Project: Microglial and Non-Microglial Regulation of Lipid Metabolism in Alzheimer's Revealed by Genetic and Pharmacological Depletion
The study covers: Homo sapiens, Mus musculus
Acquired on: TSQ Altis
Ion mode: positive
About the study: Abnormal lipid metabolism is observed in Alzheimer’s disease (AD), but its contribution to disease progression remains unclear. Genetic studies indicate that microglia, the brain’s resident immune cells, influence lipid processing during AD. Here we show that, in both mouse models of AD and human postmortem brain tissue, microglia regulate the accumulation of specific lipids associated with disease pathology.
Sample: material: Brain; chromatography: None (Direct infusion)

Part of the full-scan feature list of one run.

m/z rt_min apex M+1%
616.3 5.82 6.6e5 -
819.6 5.82 4.1e5 -
752.9 5.82 3.3e5 -
756.8 5.82 3.1e5 -
805.8 5.82 3.0e5 -
871.6 5.83 4.6e5 -
710.5 5.83 4.2e5 -
826.4 5.83 3.5e5 -
625.0 5.85 5.2e5 -
625.7 5.85 3.9e5 -
717.5 5.85 3.3e5 -
862.5 5.85 3.2e5 -
810.2 5.86 3.3e5 -
727.1 5.86 3.0e5 -
630.3 5.87 3.7e5 -
926.4 5.87 3.1e5 -
921.6 5.89 3.4e5 -
907.5 5.90 4.3e5 -
663.7 5.90 3.8e5 -
803.9 5.90 3.6e5 -
758.8 5.90 3.3e5 -
745.9 5.90 3.1e5 -
820.6 5.91 4.9e5 -
676.4 5.91 3.0e5 -
831.7 5.91 3.0e5 -
647.1 5.93 3.4e5 -
904.8 5.93 3.1e5 -
716.1 5.93 3.0e5 -
827.5 5.94 5.0e5 -
961.9 5.94 3.5e5 -
914.7 5.94 3.5e5 74
897.6 5.94 3.1e5 -
941.6 5.94 2.9e5 -
749.6 5.95 4.7e5 -
749.0 5.95 4.4e5 -
943.3 5.95 4.3e5 -
836.2 5.95 4.0e5 -
779.9 5.97 4.9e5 -
928.7 5.97 4.2e5 -
600.9 5.97 3.3e5 -
779.0 5.98 4.7e5 -
706.9 5.98 3.0e5 -
659.7 5.98 2.9e5 -
623.0 5.99 5.3e5 -
804.8 5.99 4.4e5 -
687.4 5.99 3.6e5 -
981.3 5.99 3.1e5 -
824.8 5.99 3.0e5 -
629.3 6.01 5.0e5 -
760.0 6.01 4.0e5 -
953.5 6.01 3.4e5 75
658.7 6.01 2.9e5 -
664.3 6.02 3.2e5 -
754.0 6.03 6.3e5 -
916.4 6.03 4.5e5 50
704.8 6.03 3.7e5 -
875.6 6.03 3.3e5 -
922.5 6.03 3.0e5 -
631.0 6.05 5.4e5 -
688.9 6.05 3.1e5 -
646.5 6.05 3.0e5 -
779.5 6.06 1.0e6 -
603.0 6.06 3.9e5 -
615.9 6.06 3.4e5 -
714.4 6.06 3.3e5 -
966.5 6.06 3.3e5 -
631.8 6.07 4.6e5 -
624.4 6.07 3.1e5 -
617.1 6.09 4.4e5 -
903.3 6.09 3.8e5 -
787.2 6.09 3.8e5 -
977.6 6.09 3.1e5 -
777.5 6.10 5.2e5 -
780.0 6.11 4.2e5 -
674.2 6.11 3.9e5 -
908.5 6.11 3.3e5 -
751.2 6.11 3.1e5 -
655.0 6.11 3.1e5 48
997.5 6.11 3.0e5 -
613.6 6.11 2.9e5 -
868.0 6.13 2.9e5 -
717.2 6.14 3.0e5 -
852.2 6.15 4.2e5 69
644.2 6.15 2.9e5 -
645.3 6.17 3.8e5 56
856.5 6.17 3.6e5 -
891.3 6.17 3.1e5 -
710.3 6.18 3.7e5 -
672.9 6.18 3.0e5 -
747.0 6.19 3.8e5 -
900.6 6.19 2.9e5 -
623.3 6.21 4.2e5 -
642.3 6.22 4.3e5 -
617.4 6.22 3.8e5 -
645.5 6.22 3.3e5 -
699.0 6.23 3.5e5 -
904.2 6.23 3.3e5 -
859.1 6.23 3.1e5 -
644.4 6.23 2.9e5 -
823.9 6.23 2.9e5 -
